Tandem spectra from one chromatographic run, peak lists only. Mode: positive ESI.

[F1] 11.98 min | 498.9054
56.003=7
101.073=11
107.117=8
158.963=100
160.971=10
164.957=7
200.201=8
212.024=9
218.085=6
226.884=7
226.949=62
227.959=11
265.113=8
279.191=6
290.361=7
293.208=7
295.142=7
295.180=9
319.190=8
345.229=7
399.263=10
430.009=7
450.499=7
462.782=8
479.236=5
497.210=6

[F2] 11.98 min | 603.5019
123.052=15
163.149=16
174.080=22
200.953=15
226.952=27
258.231=17
259.239=15
274.243=15
275.255=19
284.297=16
285.251=20
299.195=15
302.280=25
318.178=17
326.329=15
329.250=16
330.160=17
332.336=16
344.147=15
362.922=18
373.375=16
374.375=14
465.249=17
466.516=20
473.307=17
489.395=17
504.429=15
568.552=15
580.086=18
582.940=14
600.502=32
600.576=26
601.258=19
601.456=15
601.511=57
603.497=100

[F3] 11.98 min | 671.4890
159.963=8
161.128=14
193.078=10
207.960=9
226.949=20
232.900=10
257.273=9
265.949=10
269.891=10
283.264=20
287.207=8
293.208=8
313.298=8
333.235=8
341.036=10
350.280=9
385.177=9
431.921=8
433.179=10
437.661=10
469.287=10
498.888=9
518.409=11
532.487=9
574.405=10
583.577=9
592.768=10
600.505=14
601.550=8
602.495=9
603.494=100
604.498=53
668.549=14
668.624=13
669.430=9
669.606=10

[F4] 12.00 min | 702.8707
58.949=5
124.997=6
138.090=6
158.962=13
184.076=8
191.148=7
209.184=5
226.922=9
226.952=100
227.953=10
251.119=6
262.307=7
291.203=6
294.941=20
295.936=6
327.298=6
351.216=6
355.194=6
362.926=39
419.277=5
427.457=7
430.910=9
474.412=6
476.372=5
497.056=6
498.916=12
501.197=5
509.487=6
563.556=6
624.530=6
634.450=6
637.519=22
638.525=8
699.618=6
699.671=6
700.660=6

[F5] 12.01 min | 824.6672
88.896=25
104.995=25
161.105=26
168.148=28
175.147=23
184.073=48
185.071=31
191.146=21
207.110=26
221.799=26
226.950=22
257.224=100
267.216=38
274.242=22
275.242=23
276.232=22
276.262=25
282.977=22
297.135=27
316.224=25
343.241=29
362.916=22
420.887=23
430.924=26
466.430=22
481.146=24
512.927=24
537.443=22
562.480=25
611.614=22
626.584=24
645.608=29
688.557=22
691.535=71
692.531=39
807.536=22

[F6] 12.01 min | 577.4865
129.987=59
194.091=60
226.954=100
227.949=32
239.020=34
242.916=38
267.089=27
281.223=39
307.220=32
324.175=24
327.283=48
335.174=44
339.294=33
343.270=34
349.284=53
361.201=32
365.265=34
375.258=43
445.280=41
449.239=44
473.360=36
481.443=32
511.275=26
517.428=42
529.331=34
530.435=39
540.338=39
557.411=49
574.340=43
575.350=39
575.380=42
575.425=41
575.508=36
575.885=42
577.483=97

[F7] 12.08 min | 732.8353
111.118=40
158.969=86
164.004=60
171.794=47
182.020=42
184.074=46
185.084=36
191.101=57
226.955=44
227.939=40
265.955=49
325.023=45
354.900=45
369.209=44
378.918=40
380.286=44
391.302=36
392.275=42
421.224=45
421.330=42
430.913=57
435.179=46
503.880=51
526.263=57
561.469=35
634.884=38
664.499=42
686.437=39
689.475=41
690.463=54
699.600=38
729.677=56
730.472=42
730.533=53
730.607=38
732.827=100

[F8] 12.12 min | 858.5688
133.101=24
147.083=24
158.962=26
184.074=32
195.090=21
216.921=32
226.952=100
226.989=24
301.105=21
303.155=26
310.920=21
337.980=34
364.927=26
378.907=21
380.924=30
383.100=22
397.295=26
434.924=23
447.070=24
532.452=21
566.894=34
577.518=22
583.893=21
590.467=29
674.599=21
676.620=26
681.575=21
731.493=33
790.577=92
791.578=83
792.571=24
792.639=24
854.752=24
855.576=21
855.658=23
856.677=21

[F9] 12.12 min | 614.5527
114.848=11
158.969=17
187.146=11
189.160=15
205.082=15
218.074=17
226.953=27
254.071=9
264.191=12
267.203=12
282.271=20
283.271=9
284.290=16
285.219=16
301.243=11
304.198=14
305.125=12
312.313=11
342.338=17
363.223=17
369.210=12
380.752=13
416.284=18
544.526=12
548.259=15
549.377=18
554.522=16
572.406=12
599.461=11
611.353=10
612.426=10
612.500=16
612.608=23
612.702=9
612.913=21
614.550=100

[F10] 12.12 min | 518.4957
114.995=28
158.959=74
211.151=56
233.122=74
249.178=70
280.253=30
281.169=30
295.153=56
298.948=41
300.198=65
319.145=65
329.189=43
376.997=70
381.079=94
385.143=100
387.265=69
419.231=46
429.231=67
444.257=46
457.343=35
460.484=28
461.201=76
474.247=56
475.469=22
475.960=33
514.726=22
515.236=44
515.358=59
515.389=65
515.448=57
516.356=46

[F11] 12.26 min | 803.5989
165.147=28
172.104=27
184.073=71
186.073=24
187.034=24
226.946=83
262.161=25
294.302=25
294.934=28
389.165=27
415.277=30
419.336=36
459.365=27
464.898=45
498.905=25
558.852=28
566.879=36
608.395=24
619.459=25
624.633=27
640.551=40
642.742=25
665.608=27
666.455=25
666.624=25
667.510=50
668.526=31
702.870=39
734.612=25
743.496=48
745.483=28
747.471=25
761.534=27
766.531=27
799.655=36
803.592=100

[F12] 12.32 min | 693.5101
96.091=29
125.026=25
135.001=26
174.834=24
184.076=64
185.075=24
218.917=46
223.113=25
226.952=94
233.222=23
234.996=23
311.293=25
312.310=23
327.290=24
338.130=22
352.891=46
353.007=24
354.889=26
361.250=45
364.265=31
364.926=25
381.358=24
386.236=35
418.987=21
477.353=26
522.587=23
538.578=24
538.614=27
625.514=90
626.520=100
627.512=36
628.522=23
629.505=44
629.639=26
690.519=42
691.837=31

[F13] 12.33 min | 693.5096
164.011=8
176.981=8
184.073=21
216.924=22
218.928=10
226.950=21
227.957=8
270.977=7
280.257=8
297.168=7
299.253=9
312.293=13
313.276=7
327.282=7
329.242=8
338.272=8
348.993=8
355.227=8
361.272=8
362.924=13
384.373=8
397.345=7
461.917=7
492.842=8
575.368=8
604.349=6
615.524=7
623.452=7
625.515=100
626.521=47
627.510=13
628.527=11
629.507=13
630.514=7
690.612=7
691.569=7

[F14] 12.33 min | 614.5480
119.083=93
145.963=84
164.133=62
228.958=87
263.138=67
270.977=78
271.157=87
272.288=65
276.916=82
293.184=69
304.166=84
312.344=60
313.347=76
326.336=75
362.926=64
363.290=80
366.900=62
397.234=67
503.447=80
519.899=76
525.342=84
532.436=87
544.515=82
545.457=69
546.494=100
550.112=64
550.486=69
557.437=67
576.561=60
584.386=82
595.420=67
595.585=87
596.590=75
609.037=65
612.404=91
612.547=84

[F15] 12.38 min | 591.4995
135.000=18
153.046=14
158.966=14
169.914=17
182.968=12
196.076=19
226.951=36
230.925=12
235.130=16
262.247=14
266.289=13
276.932=17
283.257=13
284.295=16
286.304=14
287.908=11
296.147=17
311.296=49
312.327=48
330.326=14
340.356=20
347.004=15
404.193=14
409.795=17
434.893=13
522.201=11
530.345=13
546.349=11
550.784=13
557.310=17
574.533=11
588.596=12
589.382=14
589.455=24
589.488=13
591.500=100

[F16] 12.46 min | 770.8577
130.880=10
158.966=6
163.164=6
184.072=100
185.081=9
206.003=6
226.952=26
227.958=9
235.139=8
296.994=8
310.222=9
362.925=41
430.916=32
430.971=9
431.926=7
537.516=7
563.508=6
564.538=7
591.503=8
599.534=7
617.509=7
617.518=6
618.514=7
634.577=8
635.833=6
636.573=6
666.399=6
700.417=8
705.553=8
706.529=6
708.520=6
722.736=6
767.414=6
767.656=7
768.485=9
768.579=12

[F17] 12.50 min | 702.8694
128.067=8
158.963=10
167.067=8
191.803=8
194.998=10
226.950=100
227.956=14
245.006=12
261.112=9
294.936=16
309.199=9
318.253=13
343.192=8
348.674=8
362.922=38
363.343=11
365.013=8
368.884=10
391.358=11
392.192=8
430.911=12
478.274=9
491.289=8
492.529=8
544.529=10
564.542=8
592.497=8
617.498=10
634.579=12
638.518=8
638.890=8
699.440=8
699.966=10
700.559=9
700.627=14
700.711=9

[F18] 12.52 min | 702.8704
64.053=6
107.966=7
113.134=7
120.966=6
158.963=27
174.180=6
184.082=7
186.877=6
195.004=6
214.916=6
226.920=6
226.952=100
227.950=12
228.952=7
294.938=14
309.161=6
335.159=9
340.291=6
362.920=29
362.972=6
430.912=7
447.886=8
498.897=10
509.486=9
545.658=6
548.394=6
563.551=12
592.493=6
617.521=6
629.784=8
635.582=6
675.549=6
698.923=6
699.407=7
700.575=7
700.617=6

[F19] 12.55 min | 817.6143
97.064=54
135.024=48
146.981=47
158.969=45
164.006=67
184.074=62
204.994=41
216.926=49
221.216=61
226.947=100
236.031=56
311.944=46
336.957=59
362.922=66
404.919=62
434.911=52
449.242=40
475.205=47
495.894=54
498.897=44
590.858=43
591.507=46
593.462=44
603.383=44
634.878=41
643.510=44
726.598=66
747.554=75
748.542=76
749.545=46
757.506=59
758.520=41
759.539=57
813.600=43
815.506=63
817.624=74

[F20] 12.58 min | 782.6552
158.967=17
179.147=18
183.801=16
183.917=12
184.072=100
207.996=25
209.080=15
218.123=13
226.951=17
242.925=14
253.075=65
254.077=12
256.263=11
268.968=13
271.080=13
362.924=13
388.268=12
405.290=18
410.497=16
453.968=15
460.291=12
485.264=20
591.502=12
601.230=12
617.516=12
642.818=12
643.523=17
643.570=12
644.615=12
645.551=15
714.546=16
715.549=12
731.453=12
760.805=13
779.956=12
780.572=22

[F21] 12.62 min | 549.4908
146.983=67
191.062=59
193.083=35
200.947=100
208.945=56
223.089=24
227.945=93
240.186=76
250.926=59
268.293=74
299.914=50
327.358=70
334.904=61
347.160=33
374.263=57
388.984=44
396.362=68
415.358=56
417.367=52
421.183=56
435.201=68
435.284=74
449.288=24
457.385=56
459.297=44
459.433=46
472.372=65
481.249=74
481.319=76
489.254=70
489.365=59
529.407=48
533.258=37
546.382=54
547.356=78
547.866=91

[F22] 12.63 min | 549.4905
144.934=11
158.964=9
165.159=12
171.161=11
172.198=8
210.246=10
255.118=15
257.062=9
261.022=7
292.235=15
302.822=10
341.172=11
343.129=11
345.007=8
352.805=8
359.290=12
373.306=7
375.310=11
388.463=7
395.239=8
397.020=10
397.413=14
403.287=10
407.283=9
409.244=7
421.240=12
433.352=12
450.697=9
453.243=13
482.275=12
486.364=11
486.411=11
546.420=7
546.554=11
547.357=9
549.484=100

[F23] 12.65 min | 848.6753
141.116=18
169.093=16
171.113=21
173.131=29
183.114=18
187.146=31
192.131=24
198.154=19
201.170=19
226.949=100
235.139=18
245.140=16
255.213=23
275.161=19
284.286=33
294.941=18
299.099=18
302.887=16
322.014=19
357.253=16
362.922=29
413.192=19
430.900=21
475.368=18
502.867=17
532.405=18
593.441=17
697.584=30
713.558=18
728.829=18
757.616=26
758.321=20
784.582=18
785.567=18
845.618=20
848.664=25

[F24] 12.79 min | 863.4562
107.971=8
111.146=9
155.105=12
157.106=11
158.965=19
173.105=7
183.116=11
209.045=8
225.161=8
226.949=100
265.142=8
267.209=8
286.173=6
294.941=11
340.951=7
362.952=7
374.124=7
434.894=6
442.358=7
463.946=8
498.900=7
500.367=7
526.290=7
546.824=8
591.553=7
617.499=8
617.568=7
643.503=7
677.555=8
711.380=6
752.389=6
778.787=7
795.579=7
796.572=6
803.582=7
860.439=10

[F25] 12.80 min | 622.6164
137.007=15
147.092=11
158.969=16
173.988=13
213.117=15
216.921=21
251.131=14
256.314=11
301.297=14
311.292=16
311.357=14
312.295=15
312.327=18
313.266=13
327.146=17
335.177=13
338.339=54
339.290=14
339.344=15
340.320=11
351.268=12
356.355=21
362.923=11
419.300=12
422.879=15
537.913=17
577.240=11
597.514=14
619.395=22
619.517=38
620.177=16
620.386=13
620.449=12
620.523=11
620.915=11
622.613=100

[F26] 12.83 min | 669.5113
117.092=19
135.008=17
151.143=18
158.963=14
193.081=15
211.116=17
226.951=38
239.866=14
275.086=17
294.942=14
304.139=15
311.287=18
339.008=16
339.345=16
342.334=14
361.231=15
362.313=13
362.917=13
386.244=13
431.289=13
439.961=13
559.803=19
593.946=14
601.517=100
602.523=58
603.550=16
605.537=17
606.508=13
606.778=13
613.538=12
613.612=15
626.887=13
665.090=15
666.548=16
666.638=33
667.750=18

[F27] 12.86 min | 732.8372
134.973=14
156.989=16
158.966=12
184.082=18
203.180=13
226.953=100
278.178=14
305.204=17
307.094=16
338.243=13
353.261=17
400.260=13
404.086=17
413.241=14
430.906=23
463.376=12
498.985=15
505.256=13
511.309=14
559.496=12
566.883=12
593.463=14
597.236=16
601.525=18
631.221=16
643.508=16
663.551=25
665.535=14
669.539=19
671.439=14
673.559=13
689.470=14
690.456=14
729.661=13
730.456=14
732.832=40

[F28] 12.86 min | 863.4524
112.884=22
125.106=15
141.052=15
158.961=13
179.083=15
180.096=13
203.155=13
209.129=12
213.137=16
216.919=27
226.949=100
228.958=16
254.197=16
254.908=15
294.244=18
294.939=31
296.997=13
348.240=15
430.908=26
440.365=16
465.202=16
508.588=15
515.343=11
542.919=14
551.546=11
579.272=14
591.510=12
618.528=13
702.877=13
710.580=12
726.457=15
770.860=13
771.578=17
797.662=12
861.531=12
861.752=12

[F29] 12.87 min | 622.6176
52.999=23
107.088=17
136.124=20
158.963=18
193.083=18
216.923=17
218.920=16
226.951=35
227.954=19
261.241=15
263.235=15
265.093=17
282.281=13
295.248=20
296.292=21
311.292=47
312.292=31
313.298=13
321.119=18
338.338=97
339.343=42
346.997=18
349.198=15
352.906=15
354.897=21
362.919=15
423.100=16
457.368=17
491.421=19
557.475=15
609.617=14
619.375=28
619.503=14
620.365=15
620.538=17
622.613=100

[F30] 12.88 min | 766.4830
158.964=11
170.101=6
174.942=6
184.073=100
185.071=13
186.090=6
208.009=7
218.920=6
226.950=68
226.979=6
287.191=6
294.936=19
359.185=7
362.925=58
365.325=7
430.911=20
475.863=7
498.890=11
502.876=6
515.275=6
519.478=7
546.424=7
546.462=6
558.848=6
627.534=6
631.536=6
631.543=7
632.544=6
693.150=6
723.421=6
754.519=8
763.171=12
763.557=6
764.177=9
764.630=6
766.483=13

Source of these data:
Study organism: Bryozoan and Tunicates
MS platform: maXis
Preparation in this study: Invertebrate extracts analysed by UPLC-MS/MS on a maXis instrument.
Study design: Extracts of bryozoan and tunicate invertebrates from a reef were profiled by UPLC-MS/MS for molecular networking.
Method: UPLC-MS/MS, maXis
Material: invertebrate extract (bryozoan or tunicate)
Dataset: Moorea Reef Invertebrate Interactions UPLC MS/MS
Tags: SILAC, Yeast
